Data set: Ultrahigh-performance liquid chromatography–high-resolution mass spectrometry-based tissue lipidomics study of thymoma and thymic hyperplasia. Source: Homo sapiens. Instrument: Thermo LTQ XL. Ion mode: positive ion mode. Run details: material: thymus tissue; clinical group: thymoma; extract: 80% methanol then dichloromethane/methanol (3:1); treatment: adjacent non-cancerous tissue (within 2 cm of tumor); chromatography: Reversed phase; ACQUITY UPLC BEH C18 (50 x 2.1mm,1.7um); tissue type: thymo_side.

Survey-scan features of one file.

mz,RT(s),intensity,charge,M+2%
598.602,913,2.6e3,-,-
881.760,913,2.2e3,-,-
733.613,913,2.0e3,-,-
737.645,913,1.9e3,-,-
734.627,913,1.9e3,-,-
132.103,913,1.9e3,-,-
198.636,913,1.4e3,-,-
797.703,914,4.3e3,-,-
704.579,914,3.5e3,-,-
922.767,914,2.9e3,-,-
280.263,914,2.2e3,-,-
894.736,914,1.4e3,-,-
196.749,915,6.7e3,-,-
906.256,915,6.5e3,1,54
1070.322,915,2.8e3,1,-
125.985,915,2.0e3,-,-
909.793,915,1.5e3,-,-
273.016,915,1.3e3,-,-
594.579,917,4.8e3,1,-
950.799,917,4.5e3,-,-
120.065,917,3.0e3,-,-
654.600,917,2.9e3,-,-
876.726,917,2.8e3,-,-
667.603,917,2.8e3,-,-
138.091,917,2.4e3,-,-
426.997,917,1.8e3,-,-
591.493,917,1.5e3,-,-
664.453,917,1.3e3,-,-
158.081,918,6.7e3,-,-
640.621,918,5.2e3,-,-
696.611,918,4.3e3,-,-
794.567,918,4.0e3,-,-
946.767,918,3.5e3,-,-
878.741,918,2.8e3,-,-
921.756,918,2.5e3,-,-
918.738,918,2.2e3,-,-
295.003,918,1.9e3,-,-
772.663,918,1.5e3,-,-
622.611,919,6.2e3,-,-
198.642,919,4.6e3,-,-
